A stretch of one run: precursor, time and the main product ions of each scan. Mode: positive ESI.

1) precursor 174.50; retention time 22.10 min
strong (>30%): 158.153
medium (5-30%): 149.023 102.090 135.112 107.083 159.156 57.069 170.098 93.068 55.054 105.070 157.084 81.069 121.095 91.055 79.054 73.063 69.069 95.084 133.103 77.038 153.091 67.054 131.084 132.085 163.037 119.087 172.112 158.096 115.055 171.139 117.059 162.128 128.063 151.108 109.100

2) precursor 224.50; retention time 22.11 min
strong (>30%): 205.158 163.147 93.069 149.022 107.085 121.100 67.053 79.054 81.069 149.095 91.054 135.078
medium (5-30%): 187.148 131.084 135.115 95.084 206.159 207.172 133.101 220.184 145.101 189.162 119.085 77.038 105.069 179.143 167.109 69.068 109.100 161.130 137.094 164.151 177.127 153.091 147.116 55.053

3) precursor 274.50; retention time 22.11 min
strong (>30%): 149.023 270.277
medium (5-30%): 271.281 158.153 81.070 150.026 67.054 95.085 263.235 57.070 265.251 135.115 247.241 256.297 205.085 251.199 71.086 245.225 121.101 123.114 69.070 109.102 83.085 133.101 137.131
weak (<5%): 55.054 121.030 97.100 93.070

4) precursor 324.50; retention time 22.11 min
strong (>30%): 312.362 297.277 313.268 185.117
medium (5-30%): 270.276 281.246 315.249 247.244 241.181 319.295 265.253 133.101 301.140 313.362 95.086 121.100 299.257 307.241 279.232 135.116 147.080 309.238 69.069 305.248 304.299 123.116 263.224 81.068 266.254 149.132 311.268 131.086 282.251 109.101 139.111 199.168

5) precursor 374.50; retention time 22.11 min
strong (>30%): 363.297 149.023 354.336 357.289 372.345 361.286 355.071 339.291 343.263 319.295 133.097 369.342 265.255
medium (5-30%): 336.330 337.315 340.353 347.290 95.084 370.323 107.084 121.101 129.054 345.281 371.296 351.264 81.069 135.116 145.100 57.069 355.266 247.244 359.291 267.001 320.298 355.341 301.292

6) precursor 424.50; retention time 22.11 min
strong (>30%): 171.138 403.352 405.349
medium (5-30%): 417.338 411.328 387.325 389.341 401.339 413.340 419.334 399.330 421.340 415.353 420.332 172.142 391.339 418.341 375.324 393.325 385.311 281.244 149.024 406.340 407.344 279.228 412.327 263.238 388.331 133.097 404.321 377.341 195.123 245.229 404.362 135.116 319.268

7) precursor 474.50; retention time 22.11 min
strong (>30%): 223.168 447.346 417.367 431.354 433.365 463.369 465.360 429.339 279.230 449.361 445.365 415.355 457.358 405.368 403.355 469.327 419.362 389.342 395.351 467.374 451.377 413.341 464.372 411.325 459.379
medium (5-30%): 441.368 461.367 283.176 448.350 455.361 377.339 205.158 239.149 401.340 443.376 435.366

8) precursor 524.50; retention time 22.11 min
strong (>30%): 501.391 521.417 503.404 522.421 504.410 519.399 517.382 502.396 485.397 505.326 465.372 515.370
medium (5-30%): 467.387 391.356 507.342 475.378 279.231 483.381 281.247 520.401 493.386 457.381 505.415 513.352 518.389 199.168 459.379 468.392 486.399 223.168 477.391 506.329 511.400 263.236 495.401 281.049

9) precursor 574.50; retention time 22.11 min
strong (>30%): 561.406 559.378 557.361 553.383 550.626 562.410 551.370 521.418
medium (5-30%): 560.384 555.388 558.365 554.388 563.421 551.627 239.163 552.373 539.431 503.406 279.230 522.421 565.439 519.402 557.447 517.390 537.416 564.424 545.417 501.390 571.427 535.399 556.360 547.432 391.354

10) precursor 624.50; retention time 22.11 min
strong (>30%): 605.417 575.467 615.457 603.403 607.452 619.424 609.462 613.443 621.411 601.385 591.462 573.447 611.458 604.412 606.435 610.185 620.413 279.230 589.442 593.479 557.454 576.466 608.458 614.433 617.458 616.461
medium (5-30%): 355.071 603.531 622.421 571.434 587.443 602.393 613.318 611.178 592.464 610.470

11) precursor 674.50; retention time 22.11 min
strong (>30%): 663.447 651.453 664.451 665.439 661.406 650.441 652.458
medium (5-30%): 672.520 607.388 667.442 659.409 662.418 666.441 184.071 653.439 671.418 495.267 551.326 669.399 660.430 655.439 654.458 381.148 608.388 668.459 657.430 658.436 552.330 653.314 459.278 496.265

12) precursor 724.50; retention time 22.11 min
strong (>30%): 184.073 701.562 703.572 702.565
medium (5-30%): 716.550 701.398 703.454 704.578 705.485 707.484 717.482 715.458 719.466 721.505 718.491 722.496 702.415 720.497 185.077 708.503 704.457 713.521 705.583 709.506 714.473 706.474 680.446 713.423

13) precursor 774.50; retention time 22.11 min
strong (>30%): 767.546 768.549 184.073 756.551 769.527 751.563 760.579 761.549 765.517
medium (5-30%): 757.556 772.552 759.563 758.551 754.530 771.538 770.543 752.579 755.545 764.509 762.575 771.486 763.545 753.533 766.544 757.490 708.477 741.560 766.687 759.238 743.592

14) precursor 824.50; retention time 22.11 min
strong (>30%): 818.510 819.521 806.564 575.502 813.557 815.543 804.594 811.521 807.551 801.549 805.563 817.570 802.540 816.583 803.550 803.489 814.569 820.511 809.514
medium (5-30%): 184.071 812.538 822.558 549.488 821.534 576.513 810.561 759.438 808.570 820.591

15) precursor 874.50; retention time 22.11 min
strong (>30%): 857.514 874.487 575.502 853.542 851.541 603.530 601.515 870.601 854.551 855.561 599.502 852.537 859.535 869.563 860.542 604.535 576.506 600.504 298.990
medium (5-30%): 856.579 871.578 861.566 627.533 863.574 602.515 283.017 862.538 625.519 859.592 867.598 850.548 858.539 577.521 868.584

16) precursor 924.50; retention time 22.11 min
strong (>30%): 901.520 902.523 911.441 627.536 903.519 909.555
medium (5-30%): 910.554 924.509 912.460 913.453 625.521 907.536 298.996 921.502 908.553 917.684 922.489 900.504 904.575 887.568 628.535 900.611 919.490 914.460 629.546 913.607 905.638 915.617 905.517 626.529 911.570 909.774

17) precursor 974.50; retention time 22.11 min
strong (>30%): 963.463 523.260 507.291 961.473 964.641 965.505 964.491 965.609 953.532 525.277 959.624 957.619 505.335 954.533 527.312
medium (5-30%): 953.644 487.336 966.635 964.728 972.603 537.387 952.593 545.246 517.388 541.386 533.363 959.497 515.376 507.350 513.357 971.622 958.626 529.321 954.645 955.576 957.766

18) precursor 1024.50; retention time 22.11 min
strong (>30%): 1005.525 577.386 559.381 521.422 599.378 1019.573 561.415 1007.570 1005.674 1015.500 1001.704 560.395 573.356 503.312 597.349 571.331 541.398 1007.650 561.210 555.356 575.366 515.379 578.393 1012.746 1013.698 1016.559 567.279 533.370 1021.524 537.411 563.433 591.320 1022.613 565.403 581.351 1010.635

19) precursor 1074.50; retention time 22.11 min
strong (>30%): 577.392 561.419 615.353 1067.638 1068.647 1061.630 1066.569 551.373 578.399 1067.586 1052.625 1064.801 1056.667 539.403 579.396 1053.680 559.407 1069.657 1070.607 543.230 1063.724 1064.476 1059.482 1060.704 1051.654 553.382 1069.574 637.330
medium (5-30%): 631.330 557.350 599.376 540.432 533.384 1065.736 557.444 1061.771

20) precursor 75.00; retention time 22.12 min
strong (>30%): 59.049 60.045
medium (5-30%): 69.044 53.002 53.038 61.029 70.064 58.028 72.080 65.040

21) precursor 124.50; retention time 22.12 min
strong (>30%): 59.048 118.086 65.037 122.096 73.064 91.052 79.052 121.027 72.081
medium (5-30%): 77.038 109.010 58.066 93.060 108.081 120.079 107.074 60.045 121.084 67.052 94.063 114.091 105.066 59.071 102.089 53.038 106.065 55.053 61.029 70.064 81.069 115.055 66.042 80.047 103.053 89.058 92.050

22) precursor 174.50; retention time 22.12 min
strong (>30%): 158.154
medium (5-30%): 149.024 102.090 159.158 57.069 107.084 93.062 135.112 158.099 73.065 105.067 81.069 91.054 133.101 119.085 77.039 55.055 152.144 79.053 170.098 121.101 163.142 89.061 156.085 69.068 150.029 151.107 157.086 171.106 67.054 162.084
weak (<5%): 109.101 145.099 172.112 115.055 117.065

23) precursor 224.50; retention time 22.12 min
strong (>30%): 205.161 163.149 93.071 149.025 79.055 135.081 121.102 149.097 107.086 131.086 187.150 81.071 91.055
medium (5-30%): 67.054 189.166 220.184 95.086 206.164 135.118 207.173 145.103 109.101 153.093 161.134 133.103 123.119 55.055 119.086 159.118 214.092 163.116 77.038 164.154 69.071 117.070 147.118

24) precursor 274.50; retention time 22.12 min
strong (>30%): 149.023 270.277
medium (5-30%): 271.280 158.152 150.027 95.085 81.070 67.054 57.070 263.236 121.100 251.196 135.117 205.086 256.298 71.085 265.252 245.229 69.069
weak (<5%): 123.115 133.100 109.101 97.102 83.085

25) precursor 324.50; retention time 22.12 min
strong (>30%): 312.362 297.278 313.266 319.287 247.244 241.179 185.119 265.253 270.279
medium (5-30%): 315.248 121.101 298.280 313.366 281.248 139.111 95.085 133.100 135.117 316.270 81.070 69.070 119.087 279.232 107.085 282.253 149.132 295.233 307.187 83.085 147.082 275.199 277.215 123.117 57.069 311.285 131.084

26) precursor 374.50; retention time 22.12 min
strong (>30%): 363.300 149.024 354.341 372.351 357.289 336.327 319.301 340.355 339.286 338.342 369.337
medium (5-30%): 368.318 106.087 81.070 121.101 359.296 333.279 362.319 351.257 195.129 95.085 355.340 355.079 109.101 358.287 364.313 337.319 291.238 97.102 161.131 228.197 353.227 247.244 343.265 265.254 345.279

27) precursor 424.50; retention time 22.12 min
strong (>30%): 171.138 403.355 405.347
medium (5-30%): 411.327 417.341 387.326 413.341 389.339 419.333 401.341 399.325 420.332 404.348 415.346 393.319 421.343 385.313 172.142 407.333 149.023 418.348 406.349 391.344 133.098 414.346 279.230 412.330 383.317 375.322 281.246 195.123 319.266 402.343 245.226 377.339 369.320

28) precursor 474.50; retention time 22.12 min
strong (>30%): 223.169 447.346 417.369 431.354 465.368 433.366 469.331 457.359 463.372 279.232 445.364 449.362 403.354 429.343 415.356 441.370 419.361 459.380 405.366 411.326 467.375 448.353 389.340 451.374 464.370 439.353
medium (5-30%): 377.340 435.369 413.340 239.150 395.351 283.175 205.158 461.378 163.146 133.093

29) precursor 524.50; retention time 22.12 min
strong (>30%): 501.392 521.417 503.405 522.421 517.383 504.409 519.399 502.395 485.396 505.326 465.372 515.373 467.384
medium (5-30%): 507.345 391.355 281.246 475.378 483.381 520.405 279.231 199.168 505.413 493.388 513.355 457.382 506.329 518.386 477.392 263.235 486.401 419.335 509.368 223.169 281.050 459.384 491.374

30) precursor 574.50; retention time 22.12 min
strong (>30%): 561.407 559.379 553.383 521.417 550.627 557.360 562.413 551.368
medium (5-30%): 560.386 555.396 554.388 551.628 563.421 558.367 239.163 539.434 503.407 552.375 522.424 279.232 519.403 537.416 517.393 547.432 557.445 545.416 535.395 523.429 281.247 564.424 504.410 540.432 565.446 571.433 391.355 179.141

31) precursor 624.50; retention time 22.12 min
strong (>30%): 605.418 615.455 603.407 575.465 607.449 619.408 609.466 613.443 601.387 621.414 591.462 606.423 608.454 611.453 620.416 616.463 593.473 589.444 603.533 573.452 610.183 601.502 576.468 617.461 279.232 557.454
medium (5-30%): 610.468 617.368 604.535 355.071 604.401 611.178 614.446 602.393 587.443 592.465

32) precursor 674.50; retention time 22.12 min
strong (>30%): 663.450 651.454 664.457 665.443 661.415 650.450 652.461
medium (5-30%): 653.441 607.397 667.426 662.409 672.526 659.428 671.418 666.435 669.385 184.074 551.326 495.267 655.417 608.394 658.477 660.447 657.414 381.152 654.444 656.465 552.333 670.410 657.506 672.430 616.187 668.415 639.470 496.276

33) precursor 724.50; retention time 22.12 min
strong (>30%): 184.073 701.557 703.566
medium (5-30%): 702.560 701.407 705.476 704.565 721.499 703.455 716.539 713.472 702.404 719.451 718.477 708.500 717.452 715.442 706.468 722.495 717.572 709.467 705.587 185.076 707.450 715.518 711.410 721.444 707.517 719.514 714.509 710.497

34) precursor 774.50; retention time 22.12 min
strong (>30%): 767.547 184.073 768.550 756.550 751.565 769.536 753.522 765.517 757.539 759.528
medium (5-30%): 761.572 758.544 754.525 760.569 708.472 770.541 772.538 762.556 763.516 761.501 755.594 752.535 766.684 758.214 764.539 692.493 771.496 771.565

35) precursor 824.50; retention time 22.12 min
strong (>30%): 805.571 818.500 815.547 801.559 803.516 575.499 811.516 817.551 819.523 804.576 802.547 809.504 814.553 806.572 816.566 807.562 184.070 804.506 549.485 821.524 800.568
medium (5-30%): 576.501 812.523 806.513 813.511 822.537 813.581 577.517 808.586 820.539 810.553 813.632 550.487

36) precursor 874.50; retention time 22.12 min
strong (>30%): 851.550 874.496 575.504 857.520 603.538 859.548 599.506 601.518 853.556 855.543 576.511 869.560 852.549 854.557 863.571 604.536 602.529 871.565 870.601 298.996 858.534 856.592 861.536 862.575
medium (5-30%): 864.584 600.513 628.536 627.539 868.532 866.549 577.523 858.614 865.585 625.521 871.635 860.595

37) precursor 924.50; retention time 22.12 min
strong (>30%): 901.515 902.531 903.538 909.553 627.542 911.439
medium (5-30%): 924.504 913.606 900.534 910.564 908.606 628.534 912.455 911.577 625.515 914.634 905.509 914.482 298.994 907.531 919.499 921.521 626.519 913.445 915.642 507.289 912.543 920.479 908.516 904.536 918.500 907.615

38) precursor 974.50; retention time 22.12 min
strong (>30%): 523.262 507.282 531.347 953.600 963.474 525.284 956.626 955.609 967.572 503.320 952.630 541.264 509.305 970.595 505.317 545.250 487.338 959.672 954.649 493.343 950.582 513.350 533.370 960.658 971.599 529.320 951.570 553.327 532.341 968.523 524.256 961.458 964.470 511.406 504.307 970.728

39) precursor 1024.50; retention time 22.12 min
strong (>30%): 561.406 577.381 521.413 559.377 556.454 557.351 539.429 536.425 578.385 549.360 579.327 599.367 538.442 505.332 537.405 597.339 507.337 531.352 553.383 503.308 1017.566
medium (5-30%): 560.394 1008.611 515.373 571.326 575.372 1011.605 563.428 555.336 1017.696 491.367 583.393 543.391 569.302 554.397 1018.682

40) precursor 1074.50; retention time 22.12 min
strong (>30%): 615.344 1067.676 577.386 1066.705 561.406 1062.702 1068.659 1061.781 1065.739 1064.640 578.394 1056.694 580.387 545.376 1058.577 621.372 1053.598 559.367 613.337 1069.678 553.323 539.431 1072.795 1059.672 1070.615 1071.782 1066.572 557.346 1054.765 1055.692 1052.745 1050.529 599.353 595.339 573.358 1071.907

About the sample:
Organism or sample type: Homo sapiens
Mass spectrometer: TripleTOF 5600+
Sample: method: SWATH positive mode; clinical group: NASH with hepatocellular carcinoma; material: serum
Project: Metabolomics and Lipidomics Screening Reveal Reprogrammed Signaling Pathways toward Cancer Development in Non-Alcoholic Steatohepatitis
